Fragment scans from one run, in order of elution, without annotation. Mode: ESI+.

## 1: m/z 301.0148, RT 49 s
Peak m/z	norm. int.
186.089	10000
221.058	5771
185.082	5146
108.068	3665
204.031	2019
219.041	1439
107.061	1311
223.055	1174
187.091	1118
169.062	968
222.059	959
159.077	660
170.070	593
206.029	557
200.103	501
184.075	481
108.042	453
185.166	451
109.070	433
299.165	413
146.067	400
134.077	380
124.076	352
166.092	352
241.091	317
100.074	308
168.057	305

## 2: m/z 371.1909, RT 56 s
Peak m/z	norm. int.
371.193	10000
353.164	1941
230.136	1559
270.123	1453
226.117	1432
147.081	1315
221.064	1283
170.093	1209
313.189	1209
237.123	1188
177.102	1145
132.077	1135
179.093	1135
122.059	1124
281.146	1093
129.098	1082
204.019	1082
194.112	1071
187.105	1060
196.092	1060
246.122	1060
187.084	1039
223.101	1039
329.174	1028
224.101	1018
146.093	1008
335.166	1008
275.134	986

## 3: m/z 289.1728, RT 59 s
Peak m/z	norm. int.
289.172	10000
143.117	4226
129.103	4116
130.100	4092
107.050	3850
189.121	3784
100.075	3694
110.070	3230
190.084	2986
214.084	2810
242.074	2810
159.071	2676
120.049	2588
203.072	2566
107.080	2544
105.072	2456
165.050	2456
168.985	2456
178.095	2434
228.093	2434
156.068	2412
218.105	2412
185.069	2389
186.094	2389
172.083	2301
273.963	2235
120.082	2168
196.110	2146

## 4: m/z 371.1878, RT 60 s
Peak m/z	norm. int.
371.191	10000
120.080	3562
180.101	2942
180.057	2732
127.035	2423
327.041	2212
250.117	1951
197.103	1935
224.026	1935
129.102	1919
118.084	1902
169.096	1870
190.050	1805
134.098	1740
227.076	1740
243.138	1724
281.199	1724
119.065	1708
120.104	1708
324.123	1659
237.133	1642
146.060	1626
225.129	1593
147.076	1544
228.162	1512
194.122	1495
278.111	1479
98.094	1464

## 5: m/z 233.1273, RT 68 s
Peak m/z	norm. int.
233.126	10000
91.056	3362
218.088	3086
175.055	1886
132.070	1754
146.096	1710
190.102	1608
117.058	1593
175.085	1550
116.070	1492
176.049	1360
130.065	1345
150.064	1257
172.099	1257
163.093	1243
166.046	1243
170.053	1199
146.036	1169
149.052	1140
167.047	1140
200.079	1125
171.052	1096
202.932	1096
117.074	1053
136.038	1053
59.023	1024
188.065	1024
210.007	1024

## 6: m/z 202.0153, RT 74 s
Peak m/z	norm. int.
146.059	10000
118.065	8311
160.987	3342
143.073	3135
142.064	2478
132.079	2426
144.079	2388
178.999	2374
130.063	2103
188.070	1807
117.063	1626
115.053	1575
103.055	1277
170.058	1097
170.985	1006
162.072	968
144.061	929
145.014	916
159.045	903
161.994	903
189.093	891
111.064	878
132.961	864
200.153	864
107.045	851
114.983	851
120.045	851
147.052	851

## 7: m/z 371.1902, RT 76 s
Peak m/z	norm. int.
371.190	10000
311.184	1908
120.085	1755
182.076	1426
195.114	1390
223.113	1249
147.075	1201
230.081	1201
187.101	1166
328.122	1166
233.122	1154
156.072	1131
237.125	1131
212.992	1119
225.071	1119
147.045	1107
129.101	1072
181.076	1060
369.177	1060
256.096	1049
270.148	1049
354.146	989
99.857	978
226.105	978
275.854	966
119.117	931
145.089	931
187.029	931

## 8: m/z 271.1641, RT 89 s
Peak m/z	norm. int.
271.164	10000
136.076	4077
152.068	3906
154.089	3132
151.080	3047
107.073	2576
202.103	2489
182.080	2296
124.078	2274
213.004	2189
170.072	1996
129.111	1866
169.094	1866
202.033	1846
165.105	1760
171.112	1760
149.063	1738
138.092	1653
100.076	1609
139.089	1609
164.995	1588
253.096	1588
161.059	1566
169.059	1566
113.071	1545
225.808	1545
98.038	1523
160.991	1523

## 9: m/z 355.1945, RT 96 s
Peak m/z	norm. int.
355.197	10000
169.132	3025
212.066	2825
236.120	2766
337.167	2766
197.124	2666
165.103	2505
119.054	2485
230.115	2205
166.059	2184
271.056	2184
163.079	2104
240.124	2104
253.092	2104
161.094	2084
152.067	2064
225.077	2024
182.126	2004
136.038	1943
182.086	1943
206.126	1943
130.058	1904
214.156	1804
112.079	1743
295.180	1703
167.088	1664
210.123	1643
102.078	1603

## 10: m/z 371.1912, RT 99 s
Peak m/z	norm. int.
371.195	10000
353.182	2457
281.143	2255
186.088	2135
217.101	1967
208.096	1847
222.016	1780
275.142	1746
369.190	1729
271.141	1694
150.060	1678
158.094	1644
123.094	1576
197.171	1543
186.060	1509
291.147	1509
105.027	1475
190.100	1440
125.071	1423
254.116	1406
254.999	1406
178.094	1390
136.080	1356
258.155	1356
285.150	1339
233.137	1322
139.034	1305
193.779	1305

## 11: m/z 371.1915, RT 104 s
Peak m/z	norm. int.
371.194	10000
102.054	2388
225.109	2262
126.055	2029
199.183	1975
220.096	1975
354.138	1903
168.104	1813
137.078	1759
243.140	1687
183.081	1633
197.101	1633
187.106	1598
129.100	1562
169.096	1526
263.007	1526
120.082	1490
204.135	1490
171.115	1454
216.050	1437
191.032	1418
211.074	1418
136.074	1382
270.072	1382
123.090	1365
153.066	1365
163.040	1365
212.990	1365

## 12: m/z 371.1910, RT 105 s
Peak m/z	norm. int.
371.189	10000
129.103	2700
107.077	1656
233.078	1631
324.170	1605
369.183	1542
193.108	1376
168.072	1312
283.145	1223
120.083	1159
369.141	1159
282.096	1146
163.098	1134
191.080	1096
142.084	1032
327.147	1032
152.081	1019
176.041	994
198.121	981
228.992	981
136.113	955
227.193	955
368.244	955
212.805	942
349.021	942
156.090	930
199.071	930
246.135	930

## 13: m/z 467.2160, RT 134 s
Peak m/z	norm. int.
120.080	10000
203.100	5337
140.070	3018
206.080	2634
231.113	2634
102.056	2522
173.096	2433
159.074	2319
232.100	2319
231.093	2297
239.113	2297
240.132	2252
255.035	2140
304.118	2140
121.087	2095
307.047	2095
155.084	2050
166.081	2050
158.107	2028
170.035	2004
233.089	2004
201.089	1937
163.040	1914
132.904	1869
168.102	1847
112.080	1824
189.076	1824
230.075	1824

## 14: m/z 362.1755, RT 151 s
Peak m/z	norm. int.
362.174	10000
168.101	4963
262.115	4153
270.115	3972
225.090	3196
120.082	3140
170.114	3052
244.107	2942
360.151	2834
176.108	2798
199.076	2744
221.132	2654
215.141	2544
110.074	2401
166.092	2401
161.066	2383
197.128	2311
255.064	2292
223.088	2274
156.071	2256
201.126	2202
144.068	2094
147.038	2094
183.112	2058
158.087	2040
243.068	1968
140.063	1913
283.061	1896

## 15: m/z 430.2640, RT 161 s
Peak m/z	norm. int.
143.118	10000
171.115	7598
201.117	4314
136.075	4045
162.093	3708
295.091	3708
228.131	3662
252.102	3574
199.064	3506
144.119	3459
234.076	3459
203.137	3438
215.138	3123
293.166	3035
138.092	2966
313.215	2898
207.119	2876
138.095	2854
120.082	2810
159.093	2786
289.105	2742
428.179	2698
239.158	2629
219.115	2607
260.161	2561
157.069	2494
235.109	2472
197.128	2405

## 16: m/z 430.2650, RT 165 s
Peak m/z	norm. int.
143.118	10000
171.113	8008
228.136	7109
201.122	2225
428.195	2040
173.096	2002
318.126	1953
156.074	1768
195.081	1755
231.114	1755
224.146	1743
119.051	1620
183.107	1620
152.068	1521
136.075	1508
235.108	1495
185.093	1483
195.152	1447
313.112	1447
301.181	1434
188.118	1421
252.175	1421
428.146	1421
264.123	1396
325.212	1384
167.086	1372
207.106	1360
175.070	1348

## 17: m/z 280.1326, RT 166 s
Peak m/z	norm. int.
233.166	10000
148.074	9225
165.060	8912
149.070	8662
121.089	8138
180.102	7535
96.044	7254
120.082	7254
103.055	6338
188.068	6232
189.100	5845
162.084	5739
166.085	5704
152.072	5528
261.159	5211
137.075	4930
160.074	4789
235.150	4683
123.037	4613
190.058	4613
174.065	4472
235.175	4437
112.113	4366
213.093	4331
220.096	4331
136.073	4120
178.126	4049
223.067	4049

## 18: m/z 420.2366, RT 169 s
Peak m/z	norm. int.
110.072	10000
382.141	7788
364.127	6646
209.138	5693
253.092	5469
237.137	4458
418.197	3867
136.080	3733
196.146	3733
129.102	3428
235.082	2971
188.070	2932
231.116	2876
318.118	2820
227.069	2781
225.096	2705
255.109	2705
365.123	2629
346.117	2590
270.083	2534
159.068	2457
170.082	2457
297.078	2457
236.071	2400
182.073	2380
181.056	2305
169.058	2267
200.137	2267

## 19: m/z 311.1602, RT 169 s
Peak m/z	norm. int.
311.163	10000
209.130	6045
309.182	4812
211.052	3716
211.111	3425
211.146	2561
193.097	2463
110.072	1809
177.111	1732
210.128	1704
120.079	1655
111.093	1598
147.093	1588
191.116	1588
165.048	1511
209.101	1492
178.091	1472
203.035	1395
159.100	1338
218.083	1328
129.099	1309
173.088	1309
112.039	1299
130.108	1155
199.088	1116
181.112	1107
196.047	1097
137.070	1078

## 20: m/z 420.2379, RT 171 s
Peak m/z	norm. int.
110.072	10000
364.128	6606
129.104	5093
253.091	4670
209.140	3662
382.135	3201
158.095	2871
365.129	2356
208.070	2181
102.055	2068
188.071	2017
336.133	1924
352.159	1903
136.077	1893
207.085	1862
214.084	1831
225.098	1770
337.132	1677
236.072	1666
181.064	1656
197.129	1646
237.133	1615
165.057	1543
197.160	1543
227.065	1533
190.063	1512
246.119	1501
171.070	1440

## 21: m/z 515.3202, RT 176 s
Peak m/z	norm. int.
228.134	10000
200.143	4355
171.148	4121
299.207	3281
215.141	3174
189.090	2847
327.201	2847
217.122	2566
187.138	2441
201.123	2240
199.142	2178
197.134	2162
364.151	2162
513.227	2146
172.072	2115
202.126	2037
430.194	1991
159.110	1945
129.067	1913
326.116	1897
513.172	1897
215.107	1882
317.133	1882
205.035	1866
116.076	1851
153.059	1851
195.075	1835
214.090	1804

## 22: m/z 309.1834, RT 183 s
Peak m/z	norm. int.
309.184	10000
209.129	8667
210.134	2207
147.093	1550
139.041	1479
251.095	1094
109.078	980
293.140	713
191.116	606
146.062	592
190.121	588
136.094	581
116.070	574
307.168	570
131.051	560
160.080	553
156.075	535
182.086	506
137.062	492
135.089	453
266.040	453
160.108	442
193.098	442
217.982	442
126.090	439
170.059	439
190.046	439
101.061	435

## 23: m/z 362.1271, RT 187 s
Peak m/z	norm. int.
120.081	10000
235.078	8418
253.090	6108
129.101	5732
216.123	5732
136.078	4763
139.040	4692
239.076	4692
134.061	4387
234.111	4292
255.064	4270
197.135	4246
236.081	4199
344.137	4150
360.160	4128
149.067	3987
271.140	3938
163.041	3916
121.063	3704
138.097	3704
286.133	3655
360.192	3633
303.133	3538
157.103	3467
215.114	3442
108.042	3184
317.146	3159
161.068	3113

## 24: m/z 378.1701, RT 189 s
Peak m/z	norm. int.
233.166	10000
120.081	8589
376.227	4165
129.104	3569
185.091	3162
295.102	3162
121.091	2551
179.091	2551
229.087	2456
110.068	2429
191.062	2388
256.101	2266
254.093	2225
225.088	2212
263.130	2076
376.187	2076
253.085	2048
107.049	2008
128.068	2008
186.125	2008
235.080	1954
315.098	1899
279.083	1832
279.172	1832
297.118	1832
270.109	1818
376.130	1737
234.167	1724

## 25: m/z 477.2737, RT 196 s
Peak m/z	norm. int.
136.076	10000
279.143	5576
221.081	5444
129.105	3970
171.151	3796
120.083	3430
458.211	2905
116.072	2861
243.142	2861
199.144	2773
215.139	2642
137.081	2482
197.131	2482
226.150	2482
262.112	2452
412.169	2263
141.068	2117
178.061	1970
226.120	1957
119.047	1927
367.171	1898
477.279	1898
243.116	1884
459.194	1884
183.116	1854
265.162	1840
164.081	1796
186.118	1766

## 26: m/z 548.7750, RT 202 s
Peak m/z	norm. int.
136.077	10000
235.147	5337
157.134	4705
147.078	3672
120.082	3523
332.196	3440
365.184	2891
191.121	2827
218.114	2332
129.102	2279
185.128	2225
243.101	1962
148.065	1952
156.076	1920
229.159	1909
388.225	1804
173.130	1772
130.052	1741
226.156	1709
137.079	1698
397.219	1698
219.116	1614
201.119	1603
182.083	1530
355.204	1530
279.113	1519
546.205	1509
195.072	1425

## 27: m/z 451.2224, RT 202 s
Peak m/z	norm. int.
120.082	10000
129.104	8525
110.071	4688
451.228	4084
159.087	3884
221.104	3840
449.174	3794
164.108	3616
190.089	3616
449.230	3572
136.075	3528
235.111	3503
433.200	3259
229.118	3191
150.050	3147
227.064	3125
259.112	3125
133.065	3081
219.149	2991
437.191	2969
299.111	2947
372.119	2856
180.103	2769
323.072	2747
182.081	2634
301.093	2634
410.214	2634
174.092	2612

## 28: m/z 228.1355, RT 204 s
Peak m/z	norm. int.
181.077	10000
199.088	4700
154.066	3096
182.078	1733
200.089	1317
155.068	829
150.095	747
180.070	542
180.103	533
153.061	514
154.036	403
126.056	400
117.072	391
105.070	369
106.065	369
145.066	356
212.031	325

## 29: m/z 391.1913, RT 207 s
Peak m/z	norm. int.
391.191	10000
273.125	5493
291.135	1572
274.129	1404
136.076	1028
245.129	916
173.073	784
129.103	552
120.083	495
246.134	414
275.131	364
247.145	357
292.142	328
249.162	284
124.089	275
110.076	264
138.093	255
132.100	245
145.080	242
247.104	238
150.091	234
227.122	233
140.069	230
166.082	228
249.125	221
191.081	220
188.166	218
101.061	214

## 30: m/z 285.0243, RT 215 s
Peak m/z	norm. int.
108.046	10000
156.012	7192
92.050	1523
130.018	1406
109.049	540
157.017	525
132.015	501
158.009	381
145.101	351

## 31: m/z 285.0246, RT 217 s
Peak m/z	norm. int.
156.013	10000
108.046	9907
130.018	1537
92.051	1361
157.014	1108
109.048	579
158.008	455
132.015	401
147.118	358
133.103	344

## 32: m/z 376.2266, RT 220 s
Peak m/z	norm. int.
233.168	10000
376.224	5952
235.145	4673
234.168	4004
277.122	3501
120.082	2756
121.089	2681
279.171	2473
148.078	2396
203.072	2068
110.073	2013
129.104	1980
155.086	1914
176.078	1904
165.101	1838
191.112	1838
136.078	1805
234.102	1794
197.130	1740
357.218	1609
239.099	1598
199.097	1587
374.176	1565
241.114	1532
261.165	1532
167.086	1521
210.084	1521
175.088	1499

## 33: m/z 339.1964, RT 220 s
Peak m/z	norm. int.
196.098	10000
197.084	2546
136.078	2240
164.070	1022
137.060	926
181.098	921
165.058	853
151.078	822
221.135	809
137.085	705
182.081	693
120.083	675
163.091	629
126.093	609
110.073	555
194.118	487
134.099	452
183.149	452
188.078	411
261.163	406
280.096	398
178.087	381
204.138	370
129.103	365
130.065	365
174.091	365
178.120	345
177.103	342

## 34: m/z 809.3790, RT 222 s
Peak m/z	norm. int.
244.094	10000
343.167	7441
444.217	3677
237.126	3352
809.382	2703
216.098	2433
330.172	2245
555.249	2233
426.204	2153
573.256	2020
312.160	1875
231.100	1768
720.338	1742
245.097	1538
344.169	1455
427.197	1455
467.226	1451
203.102	1405
721.328	1351
226.082	1256
238.127	1230
378.168	1206
346.138	1110
183.114	1094
102.056	1081
315.171	1081
456.175	1081
574.262	1019

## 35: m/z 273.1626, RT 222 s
Peak m/z	norm. int.
273.162	10000
91.055	3857
257.084	2479
183.105	2451
212.071	2368
180.107	2131
121.067	2089
187.126	1923
228.063	1880
257.132	1769
171.062	1741
174.095	1741
226.095	1741
128.066	1686
212.114	1630
144.085	1588
216.142	1560
147.067	1532
212.044	1519
229.137	1504
156.077	1449
159.088	1449
213.073	1379
229.066	1379
227.091	1365
172.082	1337
127.096	1323
192.105	1309

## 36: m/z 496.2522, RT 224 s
Peak m/z	norm. int.
496.251	10000
408.150	9771
175.041	6221
409.153	3120
351.092	2456
149.061	2301
161.061	1737
479.226	1412
283.099	1289
325.111	1231
191.036	1144
147.045	1014
309.080	996
352.093	782
119.051	768
425.177	720
246.115	674
410.155	657
176.046	635
232.100	613
478.241	577
380.156	532
382.169	530
350.107	521
310.084	510
326.110	492
480.225	434
192.068	424

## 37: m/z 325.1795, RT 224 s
Peak m/z	norm. int.
164.072	10000
136.077	5908
182.081	1824
165.076	1394
137.080	795
126.093	548
323.201	458
129.106	431
120.081	317

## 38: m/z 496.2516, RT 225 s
Peak m/z	norm. int.
408.150	10000
496.251	9429
175.041	5146
409.153	2335
351.091	2024
149.061	1917
325.112	1378
161.061	1130
309.080	1119
191.035	1064
283.100	1043
479.226	853
147.046	746
478.241	731
382.169	662
425.175	636
176.045	577
350.106	570
326.111	552
410.157	527
232.099	509
119.051	461
380.155	436
352.094	396
407.165	353
246.115	344
192.067	316
174.055	303

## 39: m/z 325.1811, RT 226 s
Peak m/z	norm. int.
164.072	10000
136.077	5654
182.083	1448
165.075	1130
137.081	448
124.080	440
108.048	335
183.088	315

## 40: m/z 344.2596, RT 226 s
Peak m/z	norm. int.
267.067	10000
199.183	5039
239.074	3958
185.167	3577
137.023	3242
231.174	3210
217.056	2910
298.152	2893
200.181	2847
180.104	2544
123.044	2465
249.056	2449
244.099	2401
221.056	2321
145.061	2241
218.085	2194
161.074	2178
161.112	2178
131.051	2162
147.092	2130
253.134	2067
136.081	2035
149.108	2019
218.051	2003
245.188	2003
253.169	2003
114.073	1987
288.172	1971

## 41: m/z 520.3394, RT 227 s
Peak m/z	norm. int.
133.087	10000
177.114	9360
136.077	5430
129.102	3013
180.105	2406
503.316	2314
270.117	2245
401.214	2073
130.082	2051
221.139	2017
185.091	1981
134.091	1810
228.144	1719
370.111	1696
271.118	1672
503.309	1672
247.114	1661
299.135	1649
331.163	1547
518.269	1534
120.083	1500
200.111	1500
356.201	1455
334.163	1421
372.203	1421
461.221	1421
461.324	1398
466.281	1340

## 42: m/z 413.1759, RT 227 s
Peak m/z	norm. int.
291.101	10000
190.088	9253
245.094	3442
133.067	1842
217.099	1823
292.105	1731
164.071	1578
144.083	1499
171.093	1159
172.076	1151
261.122	1151
132.081	1119
134.071	1087
235.109	1079
146.098	1023
247.111	1011
191.091	991
411.192	751
176.075	743
161.109	735
266.152	679
115.056	671
211.147	663
266.128	651
130.066	648
129.068	627
270.107	623
413.179	616

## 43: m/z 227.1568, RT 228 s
Peak m/z	norm. int.
135.093	10000
227.157	8770
136.101	3198
91.056	2445
166.088	1559
181.077	1440
152.095	1241
137.074	1204
151.091	773
126.057	768
153.101	654
146.092	626
122.062	607
133.070	592
167.093	578
115.059	569
181.136	564
120.085	540
133.075	540
92.058	502
138.088	502
196.102	498
168.104	474
108.077	469
137.103	469
138.078	469
161.043	469
210.123	469

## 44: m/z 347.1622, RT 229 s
Peak m/z	norm. int.
267.068	10000
347.167	8726
120.083	7153
247.147	5161
137.025	5093
145.066	4443
186.093	4028
157.136	3911
345.183	3796
150.091	3682
311.096	3611
239.075	3564
203.128	3496
252.104	3472
303.180	3403
229.159	3333
135.097	3286
281.099	3264
223.079	3193
129.105	3125
235.077	3103
268.072	3103
130.066	3057
250.051	3057
163.090	3032
285.082	3032
110.074	2939
282.154	2939

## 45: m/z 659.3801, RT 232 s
Peak m/z	norm. int.
287.139	10000
216.099	8350
358.177	6768
471.260	2568
341.147	1833
105.067	1716
185.131	1697
323.132	1685
330.183	1685
189.126	1554
256.169	1541
299.137	1515
359.177	1470
528.282	1437
302.211	1385
242.154	1261
659.383	1255
444.277	1242
370.180	1229
426.242	1196
180.106	1190
472.259	1183
217.105	1157
288.141	1086
510.278	1073
181.060	1014
230.119	1008
157.137	988

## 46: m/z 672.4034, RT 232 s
Peak m/z	norm. int.
199.183	10000
243.139	7588
242.154	6875
187.071	5669
187.113	4521
315.139	4272
672.398	3545
260.156	3237
185.168	3218
356.182	3198
670.267	3027
227.179	2759
200.183	2739
184.115	2644
245.122	2566
213.118	2529
281.117	2452
159.119	2356
402.965	2356
449.111	2280
116.070	2261
334.179	2261
349.178	2261
228.183	2241
197.108	2203
272.160	2203
186.086	2184
429.221	2184

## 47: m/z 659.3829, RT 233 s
Peak m/z	norm. int.
287.139	10000
216.101	6064
358.176	4514
359.179	1797
471.261	1686
188.099	1630
129.104	1494
143.085	1471
185.135	1471
288.138	1455
269.126	1423
302.215	1279
369.181	1256
287.178	1232
189.129	1224
393.115	1185
180.104	1160
187.110	1152
136.077	1136
217.106	1105
201.126	1089
176.118	1081
227.096	1065
373.253	1049
299.184	1041
657.225	1041
160.091	1025
347.117	1025

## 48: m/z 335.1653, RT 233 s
Peak m/z	norm. int.
194.084	10000
148.078	6504
120.085	4453
166.088	4133
180.104	3176
140.142	3076
195.086	2874
201.107	2825
152.080	2369
134.062	2354
184.081	2336
149.079	2285
171.076	2269
277.124	2235
114.059	2067
296.156	2067
165.058	2017
150.092	1967
136.072	1949
275.105	1882
162.099	1848
276.172	1832
199.072	1815
257.174	1815
193.135	1781
333.185	1781
149.111	1765
231.118	1765

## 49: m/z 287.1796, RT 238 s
Peak m/z	norm. int.
287.178	10000
196.122	2742
91.056	2269
195.113	1490
187.126	1456
201.142	1256
109.078	974
246.149	775
229.093	770
172.106	765
124.103	745
142.166	633
108.046	609
156.012	604
138.094	594
165.106	594
107.052	541
191.091	536
168.100	531
108.076	526
268.144	526
212.072	507
188.111	502
131.087	497
91.077	487
187.077	477
270.104	477
230.107	463

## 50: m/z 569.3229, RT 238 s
Peak m/z	norm. int.
569.323	10000
180.104	2030
120.082	1650
116.071	1620
159.094	1570
231.098	1530
205.091	1429
348.157	1400
567.225	1379
173.125	1360
187.122	1290
430.218	1281
186.087	1270
214.092	1260
394.223	1240
226.119	1210
267.124	1180
237.141	1130
219.081	1120
548.114	1120
283.070	1110
166.089	1100
200.140	1090
201.129	1080
322.063	1080
380.204	1070
184.118	1050
233.094	1050

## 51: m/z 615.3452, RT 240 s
Peak m/z	norm. int.
387.230	10000
185.095	5942
201.126	5781
280.171	4473
167.083	3997
157.100	3435
388.233	2598
395.198	2505
229.123	2240
508.284	2184
298.180	2070
326.173	1658
203.141	1644
369.213	1492
290.176	1283
214.121	1109
389.242	1022
281.170	970
413.211	909
202.125	896
173.132	883
509.294	783
183.116	779
110.071	753
116.072	740
252.171	735
215.141	726
253.131	683

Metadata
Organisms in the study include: Homo sapiens, Rattus norvegicus
Instrument: maXis
Preparation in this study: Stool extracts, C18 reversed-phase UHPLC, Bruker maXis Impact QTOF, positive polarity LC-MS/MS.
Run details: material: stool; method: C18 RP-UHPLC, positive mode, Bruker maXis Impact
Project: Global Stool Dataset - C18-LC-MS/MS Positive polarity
